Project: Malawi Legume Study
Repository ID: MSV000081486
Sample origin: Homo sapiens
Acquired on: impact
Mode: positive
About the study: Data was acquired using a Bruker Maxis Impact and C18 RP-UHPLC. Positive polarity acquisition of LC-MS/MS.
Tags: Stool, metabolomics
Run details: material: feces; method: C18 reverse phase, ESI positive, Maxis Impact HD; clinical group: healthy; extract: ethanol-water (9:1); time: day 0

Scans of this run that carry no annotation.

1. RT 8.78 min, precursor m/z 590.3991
587.5518 100
590.4004 73
588.5494 48
175.1318 9
215.1492 8
244.1684 8
117.0916 7
588.3857 6
247.8253 5
302.2138 5
416.0237 4
587.4238 4
473.9823 4
456.8428 4
267.1820 4
233.1739 4
81.0305 4
387.2334 4
583.4055 4
576.5681 4
538.7637 3
291.2176 3

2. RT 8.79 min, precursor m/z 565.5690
310.3136 100
282.2804 63
281.3001 37
299.3036 36
563.3748 33
327.3420 23
562.3395 22
311.3135 20
397.1982 18
294.9632 16
283.2741 16
309.3255 16
226.9557 15
80.9475 15
312.3149 15
184.8866 14
247.9154 14
284.2934 14
517.4168 13
139.0782 12
281.1763 12
212.9649 11

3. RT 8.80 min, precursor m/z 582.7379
299.1391 100
233.1795 28
117.0904 25
273.1996 25
175.1369 24
87.0414 21
186.1272 21
302.2131 20
200.1181 20
273.2365 20
81.0327 19
90.9756 19
411.9718 18
277.1350 16
118.0950 16
580.4000 16
284.1645 14
215.1558 14
184.8961 13
574.4027 13
204.1595 13
135.0030 12

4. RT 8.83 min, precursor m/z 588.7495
175.1327 100
299.1383 95
215.1461 67
81.0302 65
186.1286 59
184.8915 54
301.1565 43
117.0896 42
380.2390 38
305.8730 37
585.9080 37
586.4617 31
221.1596 29
291.2185 29
320.8619 29
244.1746 28
166.0726 27
185.1172 27

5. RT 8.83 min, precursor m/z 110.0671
110.0702 100
106.0147 19
97.0106 15
96.0131 13
93.0443 4

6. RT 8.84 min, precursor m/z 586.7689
299.1407 100
215.1496 81
117.0905 77
186.1268 77
233.1761 61
81.0306 57
273.1942 54
302.2123 45
300.1530 44
99.0819 39
291.2223 37
420.7851 30
343.8937 27
583.3985 27
175.1347 27
297.1351 26
352.7955 26
162.9709 26
563.3859 25
206.9281 24
325.2216 24
265.1435 23

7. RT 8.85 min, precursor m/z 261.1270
90.9767 100
166.1264 54
124.0872 51
259.0695 46
157.0820 43
179.1153 40
200.0893 37
202.1330 35
118.9704 33
204.1122 30
206.9020 30
199.0890 29

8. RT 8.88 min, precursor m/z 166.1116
124.0877 100
148.0869 15
125.0756 12
84.0418 6
83.0592 4
126.0681 3
97.0765 2

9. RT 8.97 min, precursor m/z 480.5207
480.5183 100
226.9571 13
89.0568 8
163.0768 8
107.9712 7
235.9625 7
177.0139 7
181.0867 7
243.2449 7
293.8878 7
125.0853 7
252.9742 7
195.9695 6
342.7860 6
184.8923 6
96.9235 6
130.1254 6
185.9780 6
250.1505 6
267.1038 6
183.0581 5
227.2195 5

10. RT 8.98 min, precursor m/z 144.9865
121.9667 100
131.9632 11
123.9681 5
122.9641 2

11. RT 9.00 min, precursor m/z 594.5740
264.2701 100
576.5729 60
236.2363 44
577.5685 31
117.0912 21
175.1362 19
511.3126 12
282.2826 12
252.8763 12
265.2699 11
397.2008 11
184.8913 10
254.2440 9
309.2635 9
397.0344 9
90.9739 9
237.2379 8
362.9369 8
371.2478 8
82.9446 8
233.1682 8
313.2746 8

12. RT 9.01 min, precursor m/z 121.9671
121.9666 100
80.0492 32
115.9927 18

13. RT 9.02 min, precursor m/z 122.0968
122.0957 100
83.0600 16
98.9422 12

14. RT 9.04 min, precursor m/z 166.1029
124.0873 100
125.0839 15
148.0893 11
124.0631 3
123.0545 3
84.0426 3
162.0054 3
81.0462 3
123.0894 3
110.0489 3
107.0556 2
148.0701 2
138.9757 2
108.0447 2

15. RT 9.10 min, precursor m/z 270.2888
230.1395 100
254.1454 17
231.1294 16
149.0561 16
83.0146 12
151.9978 10
173.0317 10
131.0599 10
163.0967 9
229.1193 9
210.1204 9
132.9841 8
142.9535 8
228.7498 7

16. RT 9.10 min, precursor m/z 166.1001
166.0982 100
124.0870 93
148.0853 13
125.0823 11
84.0423 6
81.0402 4
83.0584 3
150.1099 3
123.0896 3
150.0687 2
82.0226 2
127.0699 2
151.0390 2
107.0474 2
81.0554 2
138.1260 2
107.0649 2
136.0731 2

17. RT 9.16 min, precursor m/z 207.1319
165.1122 100
150.0673 56
166.0985 36
148.0876 28
188.1160 27
149.0725 23
190.0975 23
132.0674 17
82.9411 15
83.0579 15
120.0788 15
179.0912 15
80.9499 11

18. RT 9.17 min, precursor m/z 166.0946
124.0865 100
125.0754 12
107.0618 9
148.0873 4
150.0648 3
81.0466 3
83.0600 3
151.0083 3
141.0679 2

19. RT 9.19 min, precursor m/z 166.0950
124.0873 100
166.0990 78
148.0897 13
149.0849 7
125.0843 6
107.0581 3
84.0480 3
81.0402 3
83.0605 2
127.0492 2

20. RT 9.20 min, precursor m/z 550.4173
550.4204 100
135.1178 39
131.0832 36
119.0900 32
175.1454 29
145.1034 28
133.0993 26
200.1244 26
458.3586 26
226.9536 24
548.3716 23
147.1215 22
310.1540 21
158.1064 21
183.1155 21
185.1400 20
123.1201 19
353.2834 19
435.2463 19
211.0447 18
169.1004 18
298.3484 18

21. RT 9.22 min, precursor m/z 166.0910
124.0869 100
125.0835 9
148.0859 6
149.0768 3
81.0406 3
123.0903 3
84.0458 3
134.0263 2
124.0620 2

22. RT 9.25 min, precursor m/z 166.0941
166.0974 100
124.0869 62
148.0874 8
125.0739 7
107.0621 3
82.0271 2
84.0415 2
123.0513 2
123.1013 2
149.0871 2
83.0596 2
150.1050 2
84.0659 2

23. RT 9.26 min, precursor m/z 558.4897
556.5354 100
87.0454 72
556.3834 60
252.2734 48
524.3395 47
515.3303 45
352.8036 41
158.9686 40
421.2164 40
538.5202 39
539.5314 38
420.8870 37
520.5050 34
329.1703 33
328.2040 31
467.4120 29
156.9339 26
226.9541 26
285.2964 26
350.8207 26
445.8148 26
536.3665 26

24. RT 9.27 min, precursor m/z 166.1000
166.0982 100
124.0875 94
125.0709 9
125.0883 6
148.0902 5
149.0900 4
83.0593 2
138.0938 2
122.0713 2
123.0916 2
123.9103 2
109.0755 2

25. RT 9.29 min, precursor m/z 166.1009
166.0994 100
124.0875 94
125.0685 7
148.0875 7
84.0469 5
124.0671 5
125.0891 5
107.0612 4
81.0420 3
150.0972 2
83.0598 2
149.1075 2

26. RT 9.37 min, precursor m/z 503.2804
503.2853 100
501.3407 21
501.3797 14
501.2715 11
252.8793 10
184.8857 9
359.1577 8
457.2493 8
190.0351 7
388.8582 7
101.0703 6
152.0104 6
162.9969 6
260.9860 6
239.9834 5
477.2824 5
195.0966 5
226.9395 5
250.8852 5
215.1312 4
227.0814 4
500.3911 4

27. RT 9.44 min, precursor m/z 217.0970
80.9484 100
206.2170 38
189.1158 34
175.1011 25
130.0258 24
118.0675 23
82.9456 21
90.9598 21
164.1205 19
162.1066 17

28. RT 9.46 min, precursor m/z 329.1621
329.1577 100
149.0604 14
327.1735 13
90.9782 12
207.1295 11
191.0173 10
309.1405 9
283.1502 8
139.0410 8
158.9576 7
194.0911 6
212.1377 6
243.0901 6
80.9440 6
125.0711 6
179.0671 6
197.0785 6
90.9600 5
87.9756 5
255.1201 5
80.0206 4
137.0554 4

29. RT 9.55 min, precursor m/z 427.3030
427.3040 100
425.2099 32
226.9546 23
90.9778 16
425.1693 16
425.2914 16
123.0415 14
193.0842 13
165.0930 11
233.1595 11
386.9771 11
391.1411 11
101.0750 11
163.0764 11
289.1562 9
149.0746 9
235.1426 9
97.0627 8
237.1168 8
424.4415 8
195.0966 8
165.0527 8

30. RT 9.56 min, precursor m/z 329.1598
329.1549 100
90.9779 43
158.9667 20
207.1269 14
183.0638 14
190.9048 13
327.1892 12
149.0626 11
189.8647 10
95.0414 8
134.0741 7
283.9228 7
249.1179 7
105.0048 7
162.1025 6
179.0446 6
281.9126 6
286.1664 6
124.0855 6
87.0431 5
213.9790 5
305.0051 5

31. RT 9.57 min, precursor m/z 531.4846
531.4866 100
158.9658 14
226.9523 12
101.0701 8
529.2561 7
436.9414 6
184.8938 6
233.1084 5
529.3773 4
272.1006 4
180.9442 4
245.1109 4
529.2944 4
187.0003 4
332.9664 4
170.1239 4
328.0814 4
191.0650 4
216.9266 4
331.3218 4
249.9995 3
337.8906 3

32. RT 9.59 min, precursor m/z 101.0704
101.0709 100
83.0838 11

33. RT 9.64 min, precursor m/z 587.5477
587.5522 100
253.9349 9
368.9589 9
217.0486 8
226.9561 8
279.1421 8
352.8942 7
494.9032 7
585.4398 7
195.9729 6
585.5158 6
123.0834 6
284.9057 6
300.1461 6
300.9484 6
478.0683 6
331.9269 5
190.0235 5
460.1020 5
584.3752 5
315.1963 5
542.8288 5

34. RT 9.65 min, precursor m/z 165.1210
124.0865 100
123.0994 8
148.0905 6
142.9755 4
147.0544 4
108.0114 3
123.9327 3
125.0838 3
107.0597 3
125.0706 3
136.0527 3

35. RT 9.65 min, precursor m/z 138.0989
119.0505 100
136.0483 93
121.0808 86
97.0780 79

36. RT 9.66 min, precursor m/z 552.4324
550.6324 100
298.3561 21
552.4316 14
216.9169 12
87.0418 12
226.9568 11
408.2755 9
178.0121 8
331.9105 8
399.3083 8
433.1998 7
510.8181 7
531.3546 7
147.1198 7
151.0748 7
206.0894 7
231.0065 7
123.0411 7
163.1487 7
191.1389 7
262.1667 7
121.1019 6

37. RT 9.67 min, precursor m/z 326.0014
90.9767 100
158.9687 60
87.9780 13
191.0364 11
190.9008 10
218.9363 8
195.9718 8
280.9228 8
158.9343 6
167.1457 6
239.9850 6
284.2988 6
324.1310 6
324.1601 6
90.9300 6
159.0699 6
169.0339 6
286.1244 6
240.9898 5
147.0143 5
259.0899 5
124.0871 5

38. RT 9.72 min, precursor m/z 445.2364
445.2415 100
443.3365 51
158.9663 15
399.2487 14
443.2984 11
190.0197 8
443.2102 8
442.3960 7
80.9498 7
119.1266 7
223.0917 7
400.0352 7
211.0995 6
298.0258 6
137.0553 6
296.1527 6
400.2346 6
133.9823 5
424.3250 5
87.9740 5
135.0777 5
390.9415 5

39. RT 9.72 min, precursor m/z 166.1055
124.0871 100
125.0841 11
84.0433 8
148.0874 7
107.0603 6
123.0912 5
81.0399 3
108.0671 3
84.0581 2
164.1426 2
85.0414 2

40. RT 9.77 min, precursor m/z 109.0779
109.0748 100
108.0823 21
108.1824 6
109.0535 4

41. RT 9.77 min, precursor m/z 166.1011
166.0991 100
124.0876 58
125.0698 13
82.0648 3
107.0590 3
109.9259 3
150.0630 2
148.0854 2
147.0975 2
83.0605 2
123.0943 2
79.0684 2
81.0453 2
147.9281 2
151.0085 2
82.9443 1
83.9308 1
108.0582 1
125.9079 1
149.0803 1

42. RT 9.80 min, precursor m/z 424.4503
424.4516 100
195.0813 10
422.2285 9
90.9940 8
263.2337 8
279.1638 8
381.1718 8
381.9235 7
404.1404 7
347.2115 7
237.1113 6
286.9934 6
240.8486 5
357.2297 5
365.0089 5
203.0493 5
251.0892 5
235.1295 5
337.1111 5
180.9621 5
237.9907 5
90.9768 4

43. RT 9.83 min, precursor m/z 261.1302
261.1319 100
126.0293 33
90.9775 18
148.0058 12
158.9639 8
179.0821 8
145.0668 6
192.0737 6
195.0332 6
191.9118 6
107.9670 6
113.0596 6
158.9441 6
233.0642 6
149.0107 5
215.9989 5
161.1010 5
190.0887 5
238.0015 5
92.9788 5
105.0048 5
203.0937 5

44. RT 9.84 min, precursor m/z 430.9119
226.9524 100
429.2832 37
428.3097 30
90.9752 26
158.9660 21
429.3208 15
428.3448 10
101.0707 10
170.0309 9
87.9788 9
223.0948 8
429.3843 8
227.9612 7
365.1768 7
91.9845 6
218.9180 5
385.8531 5
214.9922 5
263.9975 5
363.1666 5
417.0283 5
100.1040 5

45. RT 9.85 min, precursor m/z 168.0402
151.0110 100
125.0867 95
82.0269 41
166.0971 39
150.0665 37
126.0700 27
124.0910 25
126.0880 25
151.9987 22
153.0043 20
83.0178 19
89.0589 19
108.0083 19
82.9431 14
84.0778 14
151.1088 13

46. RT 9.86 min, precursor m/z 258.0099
90.9770 100
190.0198 28
87.9772 23
191.0205 19
104.0089 18
148.0048 16
105.0032 15
190.9794 12
240.2770 11
156.1080 10
116.9946 9
135.0622 7
190.9034 7
231.0919 7
213.0098 6
256.3009 6
148.0905 6
217.1176 6
95.0867 5
122.9834 5
216.1146 5
80.9468 5

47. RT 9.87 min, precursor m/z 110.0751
110.0714 100
100.0155 7
93.0426 4

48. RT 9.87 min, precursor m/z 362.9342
226.9527 100
158.9667 60
90.9758 40
361.1513 12
233.1150 11
217.0860 9
347.2879 9
171.1093 8
166.0548 8
91.9803 7
205.1211 7
361.1094 7
223.0069 7
230.9568 7
295.1221 7
173.9950 6
126.0177 6
306.0434 6
176.9701 6
297.9742 6
182.8911 5
226.9897 5

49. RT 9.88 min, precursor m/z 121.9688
121.9664 100
120.0826 9

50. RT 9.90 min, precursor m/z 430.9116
226.9517 100
90.9753 19
429.2773 18
429.3201 14
87.9783 9
158.9698 9
263.9651 8
104.0082 8
80.9492 8
109.0487 6
281.1275 5
365.1687 5
221.0069 5
429.1949 5
107.9709 5
361.9270 5
109.9400 5
428.2362 5
283.0457 5
358.1832 5
303.0802 4
362.9192 4

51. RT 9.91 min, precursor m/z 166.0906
124.0867 100
148.0860 14
125.0824 9
83.0602 4
81.0410 3
122.0487 2
108.0659 2
126.1069 2

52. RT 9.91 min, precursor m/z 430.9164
226.9539 100
429.2795 62
90.9764 39
158.9679 18
429.3441 18
428.3023 15
362.9249 13
295.0879 12
135.0031 10
292.7946 10
180.1075 9
227.9476 9
296.9002 9
239.1527 8
256.1219 8
285.1211 8
282.9445 7
104.0078 7
155.9649 7
161.0173 7
294.8978 7
298.9973 7

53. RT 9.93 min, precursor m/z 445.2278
443.3411 100
195.9736 22
90.9741 18
443.2232 17
226.9541 16
331.9564 16
121.1057 15
304.2905 13
107.9675 13
197.0838 13
359.1700 13
184.8856 11
318.9037 11
320.9691 11
443.2678 11
255.0814 11
399.2465 11
191.0225 11
303.9455 11
325.1637 11
378.2972 11
141.0882 10

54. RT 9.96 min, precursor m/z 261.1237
126.0305 100
90.9753 91
220.1739 67
245.7783 55
195.9594 35
203.1550 29
178.0689 27
200.1462 26

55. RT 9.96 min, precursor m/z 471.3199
233.0284 100
226.0650 56
160.0390 48
168.0366 45
449.7112 45
99.1162 44
124.0443 44
190.0215 42
339.2006 42
190.9811 39
269.1350 37
277.0966 37
307.2418 37
329.1566 37
337.2429 35
402.9973 35
209.0788 34
262.1173 34
401.2204 34
138.0646 32
285.0576 32
309.0353 32

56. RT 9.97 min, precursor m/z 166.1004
166.0980 100
124.0865 91
125.0766 11
148.0851 11
83.0583 8
107.0640 4
108.0447 2
123.0154 2
149.0831 2
103.0009 2

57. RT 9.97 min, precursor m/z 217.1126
80.9488 100
90.9769 86
176.1130 31
94.0559 30
148.0054 27
159.0566 27
215.1142 22
173.9870 20
201.1046 19
105.0046 15

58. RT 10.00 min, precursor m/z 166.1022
124.0871 100
125.0867 8
148.0814 5
149.0706 3
81.0450 3
126.0879 3

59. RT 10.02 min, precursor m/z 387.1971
387.2015 100
385.2578 51
341.1974 15
255.1191 13
211.0827 12
385.2166 12
191.0164 11
184.8940 9
121.1021 8
213.9786 8
126.0256 7
123.0417 7
163.0759 7
169.0117 7
258.9835 7
261.0814 7
173.9944 7
253.1405 7
123.0813 6
256.1194 6
385.1588 6
304.9823 6

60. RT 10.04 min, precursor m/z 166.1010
166.0988 100
124.0873 87
125.0726 10
107.0595 6
151.0169 5
148.0932 4
123.0927 3
83.0609 3
127.0885 3
150.0645 3
135.0902 2
108.0797 2
109.0750 2

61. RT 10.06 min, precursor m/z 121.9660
121.9662 100
103.9613 6

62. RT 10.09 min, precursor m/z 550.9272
264.2681 100
534.5209 99
547.4680 35
265.2782 31
298.3425 31
145.0221 30
237.2251 30
181.0202 29
282.2852 29
373.1662 29
531.3600 29
535.5289 28
89.0587 27
394.2273 27
458.0410 27
87.9765 26
308.9536 26
284.0829 25
235.9566 24
159.9614 23
505.9142 23
88.0419 22

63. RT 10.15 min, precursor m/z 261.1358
126.0294 100
98.0720 53
135.1163 39
215.0660 38
90.9764 37
80.9484 35
245.1566 35
229.1284 34
149.0576 32
206.1139 31
138.0876 27
220.0980 27
